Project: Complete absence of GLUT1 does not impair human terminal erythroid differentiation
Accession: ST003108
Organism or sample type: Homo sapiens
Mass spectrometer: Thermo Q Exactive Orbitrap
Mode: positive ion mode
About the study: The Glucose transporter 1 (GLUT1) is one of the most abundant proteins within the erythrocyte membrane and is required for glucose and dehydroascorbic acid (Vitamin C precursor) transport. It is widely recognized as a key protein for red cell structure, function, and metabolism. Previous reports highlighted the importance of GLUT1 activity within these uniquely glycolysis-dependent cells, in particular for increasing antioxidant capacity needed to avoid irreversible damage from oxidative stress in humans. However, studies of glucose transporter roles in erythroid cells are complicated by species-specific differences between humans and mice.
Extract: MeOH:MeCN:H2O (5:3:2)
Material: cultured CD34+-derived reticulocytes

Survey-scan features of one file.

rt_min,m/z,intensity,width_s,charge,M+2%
2.41,848.5551,5.8e3,6,-,-
2.42,147.0803,2.7e4,2,-,-
2.42,495.3462,1.9e4,2,-,-
2.42,459.3288,1.2e4,3,-,-
2.42,132.1019,8.2e3,12,-,-
2.42,90.5075,7.8e3,8,-,-
2.42,145.9791,6.8e3,8,-,-
2.42,115.5739,6.3e3,3,-,-
2.43,530.3236,5.3e4,3,1,-
2.43,415.3024,3.0e4,4,-,-
2.43,116.1436,2.3e4,17,-,-
2.43,366.3210,2.0e4,3,-,-
2.43,410.3471,1.9e4,3,-,-
2.43,833.6465,9.7e3,37,-,-
2.43,534.4507,8.4e3,4,-,-
2.43,327.2501,1.0e5,2,-,-
2.43,305.2681,4.2e4,2,-,-
2.43,322.2947,3.1e4,2,-,-
2.43,775.5414,2.9e4,28,-,-
2.43,792.5487,2.8e4,44,-,-
2.43,350.3259,2.6e4,2,-,-
2.43,261.0876,1.4e4,37,-,-
2.43,850.5538,8.7e3,11,-,-
2.43,385.3321,8.3e3,13,-,-
2.43,809.6451,7.2e3,17,-,-
2.44,283.2240,1.3e5,2,1,-
2.44,546.3522,1.0e5,10,1,-
2.44,261.2421,4.3e4,2,-,-
2.44,228.2320,3.3e4,3,-,-
2.44,755.5377,1.2e4,36,-,-
2.44,800.5489,1.2e4,36,-,-
2.44,824.6503,8.5e3,5,-,-
2.44,795.5324,6.0e3,10,-,-
2.45,558.3182,5.4e4,3,1,-
2.45,630.1714,1.1e4,3,-,-
2.46,695.3907,2.2e5,3,1,13
2.46,545.3101,1.9e5,3,1,-
2.46,702.4929,1.5e5,3,1,-
2.46,657.4349,1.4e5,3,1,-
2.46,601.3726,1.3e5,2,1,-
2.46,267.1223,9.0e4,2,-,-
2.46,323.1848,6.7e4,2,-,-
2.46,489.2476,5.3e4,2,-,-
2.46,466.2923,4.2e4,5,1,-
2.46,527.2994,3.3e4,2,-,-
2.46,309.2031,2.4e4,2,-,-
2.46,488.2740,9.8e3,3,-,-
2.46,835.6016,7.3e3,3,-,-
2.46,329.3238,6.0e3,3,-,-
2.47,251.0464,4.8e4,2,-,-
2.47,644.4935,2.8e4,4,-,-
2.47,677.4015,2.7e4,3,-,-
2.47,655.4194,2.0e4,2,-,-
2.47,259.1690,1.9e4,3,-,-
2.47,649.4488,1.3e4,4,-,-
2.48,600.4673,5.8e4,4,1,-
2.48,344.2885,1.4e4,28,-,-
2.48,367.3354,1.3e4,6,-,-
2.48,562.3260,9.5e3,4,-,-
2.48,429.3726,7.5e3,4,-,-
2.49,561.3961,4.4e4,3,1,-
2.49,605.4226,2.4e4,4,-,-
2.49,526.3767,1.9e4,10,-,-
2.49,315.2290,1.2e4,4,-,-
2.49,257.1675,7.2e3,4,-,-
2.49,752.5574,2.4e5,32,1,-
2.49,512.4151,2.0e5,3,1,6
2.49,769.5562,1.9e5,27,-,-
2.49,556.4411,1.2e5,3,1,-
2.49,420.2138,1.1e5,2,-,-
2.49,517.3705,7.6e4,3,1,-
2.49,689.5581,4.4e4,28,1,-
2.49,480.3078,3.8e4,4,-,-
2.49,688.5195,2.1e4,4,-,-
2.49,540.4463,2.0e4,3,-,-
2.49,794.5285,1.3e4,11,-,-
2.49,773.5519,1.1e4,22,-,-
2.49,813.5153,1.1e4,26,-,-
2.49,802.5343,9.8e3,16,-,-
2.49,119.0898,9.1e3,86,-,-
2.49,394.2712,7.0e3,11,-,-
2.49,108.0812,6.2e3,9,-,-
2.50,468.3889,2.5e5,3,1,-
2.50,473.3443,1.5e5,3,1,-
2.50,601.3521,1.3e5,2,1,-
2.50,561.3601,1.1e5,2,-,-
2.50,505.2971,4.8e4,2,-,-
2.50,496.4200,4.0e4,3,1,-
2.50,544.3390,3.6e4,4,1,-
2.50,357.3009,1.7e4,25,2,-
2.50,645.4963,1.2e4,4,-,-
2.50,489.3179,1.0e4,2,-,-
2.51,424.3626,2.6e5,3,1,-
2.51,452.3939,5.7e4,3,1,-
2.51,195.1226,4.9e4,3,-,-
2.51,407.3353,2.2e4,3,-,-
2.51,415.3200,1.7e4,3,-,-
2.51,239.1486,1.6e4,3,-,-
2.51,451.3624,1.1e4,4,-,-
2.52,385.2919,2.6e5,3,1,-
